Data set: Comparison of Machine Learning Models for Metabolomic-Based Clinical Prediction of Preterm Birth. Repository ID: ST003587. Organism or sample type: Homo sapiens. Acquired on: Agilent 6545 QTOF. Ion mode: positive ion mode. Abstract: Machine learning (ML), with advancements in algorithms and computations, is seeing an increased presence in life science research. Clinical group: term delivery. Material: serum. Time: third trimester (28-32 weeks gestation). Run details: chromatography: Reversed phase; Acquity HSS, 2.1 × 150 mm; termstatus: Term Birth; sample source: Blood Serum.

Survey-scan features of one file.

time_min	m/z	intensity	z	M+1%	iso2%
5.55	216.195	8.1e2	-	-	-
5.55	154.122	2.2e3	-	-	-
5.56	291.119	1.2e3	-	-	-
5.56	271.087	5.8e2	-	-	-
5.57	277.101	3.5e3	1	14	-
5.57	329.156	1.1e3	-	-	-
5.57	349.094	5.9e2	-	-	-
5.57	255.056	1.0e3	-	-	-
5.57	355.135	5.8e2	-	-	-
5.58	241.104	4.4e3	1	10	-
5.58	217.081	3.8e3	1	12	-
5.58	217.989	1.7e3	-	-	-
5.58	339.017	1.4e3	-	-	-
5.58	219.060	1.3e3	-	-	-
5.58	234.993	1.1e3	-	-	-
5.58	324.053	1.1e3	-	-	-
5.58	228.978	8.3e2	-	-	-
5.58	206.996	7.0e2	-	-	-
5.58	167.009	6.9e2	-	-	-
5.58	208.034	2.1e3	-	-	-
5.58	253.038	1.2e3	-	-	-
5.58	283.026	1.1e3	-	-	-
5.58	296.964	6.1e2	-	-	-
5.59	241.068	3.7e3	1	11	-
5.59	231.170	8.8e2	-	-	-
5.59	262.987	8.0e2	-	-	-
5.59	243.043	6.4e2	-	-	-
5.60	197.115	2.8e3	-	-	-
5.60	280.153	9.6e2	-	-	-
5.61	321.129	1.8e3	-	-	-
5.61	331.151	1.1e3	-	-	-
5.61	205.083	2.8e3	1	13	-
5.61	285.166	2.7e3	1	15	-
5.61	271.114	7.1e2	-	-	-
5.62	535.270	8.8e2	-	-	-
5.62	139.075	6.1e2	-	-	-
5.63	275.079	2.5e3	1	10	-
5.63	213.110	1.7e3	-	-	-
5.63	351.110	9.8e2	-	-	-
5.63	99.080	9.6e2	-	-	-
5.63	161.065	7.7e2	-	-	-
5.63	209.078	6.3e2	-	-	-
5.63	210.101	2.6e3	2	21	-
5.63	131.001	2.2e3	-	-	-
5.63	238.141	1.5e3	-	-	-
5.63	292.069	1.1e3	-	-	-
5.63	611.359	8.8e2	-	-	-
5.63	201.096	7.4e2	-	-	-
5.63	127.112	7.1e2	-	-	-
5.63	208.130	6.9e2	-	-	-
5.63	319.150	6.2e2	-	-	-
5.64	135.554	2.2e3	-	-	-
5.64	172.027	9.7e2	-	-	-
5.64	126.549	9.4e2	-	-	-
5.64	191.128	9.0e2	-	-	-
5.65	109.101	1.4e3	-	-	-
5.65	186.222	9.9e2	-	-	-
5.65	155.106	6.5e2	-	-	-
5.65	319.113	6.0e2	-	-	-
5.65	167.118	1.8e3	-	-	-
5.65	419.223	1.1e3	-	-	-
5.66	307.150	1.2e3	-	-	-
5.66	265.140	1.2e3	-	-	-
5.66	303.119	1.0e3	-	-	-
5.66	169.050	5.8e2	-	-	-
5.67	234.112	2.2e3	-	-	-
5.67	273.120	1.1e3	-	-	-
5.67	191.031	8.1e2	-	-	-
5.67	315.104	6.1e2	-	-	-
5.67	188.106	6.0e2	-	-	-
5.68	235.129	9.5e2	-	-	-
5.68	300.158	6.3e2	-	-	-
5.68	177.088	1.3e3	-	-	-
5.68	122.096	7.9e2	-	-	-
5.70	150.055	1.3e3	-	-	-
5.70	243.156	6.4e2	-	-	-
5.70	198.149	6.2e2	-	-	-
5.70	220.131	3.0e3	-	-	-
5.70	494.300	8.7e2	-	-	-
5.71	168.065	6.0e2	-	-	-
5.71	475.205	1.7e3	1	28	-
5.71	181.120	6.7e2	-	-	-
5.72	579.296	6.0e2	-	-	-
5.72	493.296	4.6e3	-	-	-
5.72	207.158	1.1e3	-	-	-
5.72	261.108	7.3e2	-	-	-
5.72	325.158	7.1e2	-	-	-
5.72	192.066	7.0e2	-	-	-
5.72	180.107	6.9e2	-	-	-
5.72	423.197	5.9e2	-	-	-
5.73	312.216	1.6e3	-	-	-
5.73	267.155	1.3e3	-	-	-
5.73	287.145	1.6e3	-	-	-
5.74	280.164	1.2e3	-	-	-
5.74	278.174	9.3e2	-	-	-
5.74	176.071	9.0e2	-	-	-
5.74	263.125	8.2e2	-	-	-
5.74	254.101	5.9e2	-	-	-
5.74	296.184	6.5e2	-	-	-
5.74	130.064	5.6e2	-	-	-
5.76	224.126	1.5e3	-	-	-
5.76	245.174	9.8e2	-	-	-
5.76	463.249	8.9e2	-	-	-
5.77	255.120	3.7e3	-	-	-
5.77	397.145	1.2e3	-	-	-
5.77	301.118	1.0e3	-	-	-
5.77	227.126	6.9e2	-	-	-
5.77	355.125	2.6e3	1	17	-
5.78	98.984	2.8e3	-	-	-
5.78	309.226	6.4e2	-	-	-
5.78	155.046	6.1e2	-	-	-
5.80	537.322	3.2e3	1	21	-
5.80	207.098	3.1e3	-	-	-
5.81	309.130	1.6e3	-	-	-
5.81	343.135	1.3e3	-	-	-
5.81	238.141	1.1e3	-	-	-
5.81	203.104	7.7e2	-	-	-
5.81	299.145	6.5e2	-	-	-
5.81	327.176	1.7e3	-	-	-
5.81	169.086	1.2e3	-	-	-
5.81	218.012	6.4e2	-	-	-
5.81	164.070	6.2e2	-	-	-
5.82	200.128	3.2e3	1	11	-
5.82	283.151	1.6e3	-	-	-
5.82	359.007	9.8e2	-	-	-
5.82	176.985	9.2e2	-	-	-
5.82	206.115	6.2e2	-	-	-
5.82	228.120	9.6e2	-	-	-
5.83	241.140	9.9e2	-	-	-
5.83	311.109	7.6e2	-	-	-
5.83	274.140	7.2e2	-	-	-
5.83	251.088	3.2e3	1	14	-
5.83	161.065	2.0e3	-	-	-
5.83	225.109	1.7e3	-	-	-
5.83	269.098	5.9e2	-	-	-
5.84	99.080	4.1e3	-	-	-
5.84	172.028	3.0e3	-	-	-
5.84	235.092	2.3e3	-	-	-
5.84	367.105	2.1e3	1	17	-
5.84	229.076	1.3e3	-	-	-
5.84	425.211	9.9e2	-	-	-
5.84	183.002	7.9e2	-	-	-
5.84	482.189	4.6e3	1	16	-
5.84	557.225	3.0e3	1	21	-
5.84	434.158	2.7e3	1	30	-
5.84	191.128	2.7e3	-	-	-
5.84	247.085	2.3e3	-	-	-
5.84	281.098	2.2e3	-	-	-
5.84	188.000	2.0e3	-	-	-
5.84	71.085	1.9e3	-	-	-
5.84	405.205	1.8e3	1	19	-
5.84	218.087	1.5e3	2	21	-
5.84	156.068	1.1e3	-	-	-
5.84	107.967	7.8e2	-	-	-
5.84	337.093	6.9e2	-	-	-
5.84	291.051	6.6e2	-	-	-
5.84	377.046	6.5e2	-	-	-
5.84	419.194	6.1e2	-	-	-
5.84	297.061	5.9e2	-	-	-
5.84	156.050	5.8e2	-	-	-
5.85	292.069	4.4e3	1	11	-
5.85	202.112	1.6e3	-	-	-
5.85	212.097	1.3e3	-	-	-
5.85	155.038	1.3e3	-	-	-
5.85	297.171	1.1e3	2	38	-
5.85	307.155	9.8e2	-	-	-
5.85	273.109	9.7e2	-	-	-
5.85	343.066	9.1e2	-	-	-
5.85	273.070	8.6e2	-	-	-
5.85	321.122	8.2e2	-	-	-
5.85	112.990	8.1e2	-	-	-
5.85	507.275	7.5e2	-	-	-
5.85	223.048	7.4e2	-	-	-
5.85	190.001	7.1e2	-	-	-
5.85	403.228	6.3e2	-	-	-
5.86	237.109	2.6e3	1	16	-
5.86	295.114	1.1e3	-	-	-
5.87	267.120	2.7e3	1	14	-
5.87	351.134	2.4e3	1	19	-
5.87	136.056	1.3e3	-	-	-
5.87	203.066	9.2e2	-	-	-
5.87	290.044	8.6e2	-	-	-
5.87	86.517	6.1e2	-	-	-
5.87	581.348	2.4e3	1	22	-
5.87	375.233	2.3e3	1	18	-
5.87	239.088	1.4e3	-	-	-
5.88	263.130	8.0e2	-	-	-
5.88	329.191	1.0e3	-	-	-
5.89	265.104	1.5e3	-	-	-
5.89	245.115	7.2e2	-	-	-
5.89	274.658	6.8e2	-	-	-
5.90	211.095	1.7e3	-	-	-
5.90	179.598	1.3e3	-	-	-
5.90	129.091	8.6e2	-	-	-
5.90	84.538	6.5e2	-	-	-
5.90	105.052	1.9e3	-	-	-
5.90	214.075	1.0e3	-	-	-
5.92	363.272	2.2e3	1	21	-
5.92	156.138	1.8e3	-	-	-
5.92	355.125	3.2e3	1	19	-
5.92	301.117	8.8e2	-	-	-
5.93	551.301	6.9e2	-	-	-
5.94	343.171	7.9e2	-	-	-
5.94	285.166	2.9e3	1	19	-
5.94	273.166	1.8e3	-	-	-
5.94	238.110	6.2e2	-	-	-
5.95	179.104	3.5e3	1	11	-
5.95	279.156	2.3e3	-	-	-
5.95	149.060	1.0e3	-	-	-
5.95	260.101	8.8e2	-	-	-
5.95	625.374	1.3e3	-	-	-
5.95	464.189	6.2e2	-	-	-
5.96	152.016	1.8e3	-	-	-
5.96	177.092	6.3e2	-	-	-
5.97	293.134	1.8e3	-	-	-
5.97	419.260	3.7e3	1	22	-
5.97	327.176	5.8e2	-	-	-
5.98	287.182	5.9e2	-	-	-
5.98	195.099	2.4e3	-	-	-
5.98	157.122	1.0e3	-	-	-
5.99	139.111	1.7e3	-	-	-
5.99	219.097	1.0e3	-	-	-
5.99	144.138	1.2e3	-	-	-
6.00	209.078	1.2e3	-	-	-
6.00	262.141	7.5e2	-	-	-
6.00	243.156	1.6e3	-	-	-
6.01	346.195	6.0e2	-	-	-
6.02	318.130	1.0e3	-	-	-
6.02	283.114	7.1e2	-	-	-
6.02	669.401	7.0e2	-	-	-
6.03	295.150	2.1e3	1	17	-
6.04	149.023	2.5e3	-	-	-
6.04	217.046	7.4e2	-	-	-
6.04	239.028	6.9e2	-	-	-
6.04	257.135	6.7e2	-	-	-
6.05	271.147	2.7e3	-	-	-
6.05	341.156	6.3e2	-	-	-
6.05	122.964	5.6e2	-	-	-
6.05	463.286	4.6e3	1	21	-
6.05	181.122	1.4e3	-	-	-
6.06	321.129	6.1e2	-	-	-
6.08	177.148	1.3e3	-	-	-
6.08	108.051	8.0e2	-	-	-
6.08	261.107	1.7e3	-	-	-
6.08	223.093	1.2e3	-	-	-
6.08	368.208	7.2e2	-	-	-
6.09	291.117	4.3e3	1	13	-
6.09	163.567	3.6e3	2	15	-
6.09	207.098	3.5e3	1	12	-
6.09	143.054	2.1e3	-	-	-
6.09	285.100	1.8e3	-	-	-
6.09	331.106	6.1e2	-	-	-
6.09	215.058	5.8e2	-	-	-
6.09	247.154	3.8e3	1	14	-
6.09	537.262	9.0e2	-	-	-
6.09	313.161	7.2e2	-	-	-
6.09	266.127	6.9e2	-	-	-
6.09	142.122	5.7e2	-	-	-
6.10	354.112	7.5e2	-	-	-
6.10	387.197	7.4e2	-	-	-
6.10	265.103	6.5e2	-	-	-
6.10	236.125	2.1e3	-	-	-
6.10	317.192	8.9e2	-	-	-
6.11	369.150	2.0e3	1	17	-
6.11	507.312	4.5e3	-	-	-
6.11	251.124	3.0e3	1	14	-
6.11	172.133	1.6e3	-	-	-
6.11	319.114	8.4e2	-	-	-
6.12	157.084	1.1e3	-	-	-
6.13	253.140	2.8e3	-	-	-
6.13	178.086	1.3e3	-	-	-
6.13	271.149	2.2e3	-	-	-
6.13	508.315	8.6e2	-	-	-
6.13	192.100	7.8e2	-	-	-
6.13	390.220	6.6e2	-	-	-
6.13	231.060	6.6e2	-	-	-
6.14	255.120	3.4e3	1	14	-
6.14	277.104	6.6e2	-	-	-
6.15	185.116	1.1e3	-	-	-
6.15	247.091	5.9e2	-	-	-
6.16	141.554	1.2e3	-	-	-
6.16	339.176	9.3e2	-	-	-
6.16	271.144	1.7e3	-	-	-
6.16	226.113	5.6e2	-	-	-
6.17	433.239	5.8e2	-	-	-
6.18	171.101	8.8e2	-	-	-
6.19	551.338	3.7e3	1	25	-
6.19	233.076	1.3e3	-	-	-
6.19	227.059	8.6e2	-	-	-
6.19	211.094	3.4e3	1	12	-
6.19	125.096	1.5e3	-	-	-
6.19	134.546	1.1e3	-	-	-
6.20	347.159	1.8e3	1	18	-
6.20	235.130	2.1e3	-	-	-
6.21	318.130	1.2e3	-	-	-
6.21	477.265	5.8e2	-	-	-
6.22	277.140	2.2e3	-	-	-
6.22	312.178	6.0e2	-	-	-
6.24	209.078	1.2e3	-	-	-
6.24	238.108	1.1e3	-	-	-
6.24	302.231	6.6e2	-	-	-
6.24	265.190	6.4e2	-	-	-
6.24	361.218	6.3e2	-	-	-
6.24	236.128	1.7e3	-	-	-
6.25	305.134	1.3e3	-	-	-
6.26	237.109	3.3e3	-	-	-
6.26	595.364	2.9e3	1	26	-
6.26	180.048	1.1e3	-	-	-
6.26	341.192	1.0e3	-	-	-
6.29	521.290	6.2e2	-	-	-
6.30	355.171	8.5e2	-	-	-
6.30	281.171	6.1e2	-	-	-
6.31	303.119	3.3e3	1	16	-
6.31	227.127	1.5e3	-	-	-
6.31	289.101	8.8e2	-	-	-
6.32	255.120	3.7e3	1	10	-
6.32	639.390	1.9e3	1	34	-
6.32	223.094	1.8e3	-	-	-
6.32	231.098	1.5e3	-	-	-
6.32	243.156	1.1e3	-	-	-
6.32	285.166	6.8e2	-	-	-
6.32	242.174	1.3e3	-	-	-
6.32	179.104	7.5e2	-	-	-
6.33	247.093	6.5e2	-	-	-
6.34	261.109	4.3e3	1	12	-
6.34	235.130	2.3e3	-	-	-
6.34	341.156	1.1e3	-	-	-
6.34	499.249	1.1e3	-	-	-
6.34	326.981	8.7e2	-	-	-
6.34	239.088	8.0e2	-	-	-
6.34	149.059	6.7e2	-	-	-
6.34	139.111	6.7e2	-	-	-
6.34	565.317	6.1e2	-	-	-
6.35	363.215	1.4e3	1	28	-
6.35	265.103	6.3e2	-	-	-
6.36	209.115	2.1e3	-	-	-
6.37	353.202	1.0e3	2	47	-
6.39	113.560	1.2e3	-	-	-
6.39	252.156	1.1e3	-	-	-
6.39	332.241	7.4e2	-	-	-
6.39	279.155	2.4e3	-	-	-
6.39	683.416	1.1e3	-	-	-
6.39	130.065	7.4e2	-	-	-
6.40	222.146	2.2e3	1	15	-
6.40	375.216	1.3e3	-	-	-
6.40	190.086	6.9e2	-	-	-
6.41	197.115	8.5e2	-	-	-
6.41	196.064	6.9e2	-	-	-
6.42	285.130	2.8e3	1	15	-
6.42	351.176	6.1e2	-	-	-
6.42	202.082	9.3e2	-	-	-
6.42	238.147	5.7e2	-	-	-
6.43	155.038	9.6e2	-	-	-
6.43	257.034	7.0e2	-	-	-
6.44	389.249	4.0e3	1	17	-
6.44	315.177	3.6e3	-	-	-
6.44	122.096	2.3e3	-	-	-
6.44	121.089	7.1e2	-	-	-
6.45	369.150	9.7e2	-	-	-
6.46	249.109	3.1e3	1	12	-
6.46	243.156	1.8e3	-	-	-
6.46	316.180	5.9e2	-	-	-
6.46	397.229	1.1e3	-	-	-
6.47	195.099	1.5e3	-	-	-
6.47	250.141	9.3e2	-	-	-
6.47	246.242	3.8e3	1	13	-
6.47	433.275	1.2e3	-	-	-
6.47	268.224	6.0e2	-	-	-
6.48	309.129	9.8e2	-	-	-
6.49	367.135	3.3e3	1	17	-
6.51	339.176	2.3e3	1	19	-
6.51	238.177	1.8e3	-	-	-
6.52	214.143	2.0e3	-	-	-
6.52	419.242	9.9e2	-	-	-
6.52	302.031	6.0e2	-	-	-
6.53	267.155	8.3e2	-	-	-
6.53	441.255	6.7e2	-	-	-
6.53	477.301	1.9e3	-	-	-
6.53	219.174	1.7e3	-	-	-
6.55	287.181	1.2e3	-	-	-
6.56	323.182	9.2e2	-	-	-
6.56	463.268	6.4e2	2	41	-
6.56	275.124	7.2e2	-	-	-
6.57	291.119	8.1e2	-	-	-
6.57	522.331	5.9e2	-	-	-
6.57	205.122	6.7e2	-	-	-
6.58	237.145	4.1e3	-	-	-
6.58	227.104	4.5e3	1	12	-
6.58	253.141	3.2e3	1	15	-
6.58	267.119	2.9e3	-	-	-
6.59	521.327	2.5e3	-	-	-
6.59	122.096	2.5e3	-	-	-
6.59	263.124	1.8e3	-	-	-
6.61	295.150	4.6e3	-	-	-
6.61	311.109	6.4e2	-	-	-
6.61	193.120	2.7e3	-	-	-
6.61	299.116	7.3e2	-	-	-
6.62	261.169	3.1e3	1	14	-
6.62	243.158	2.9e3	1	18	-
6.62	305.133	2.2e3	-	-	-
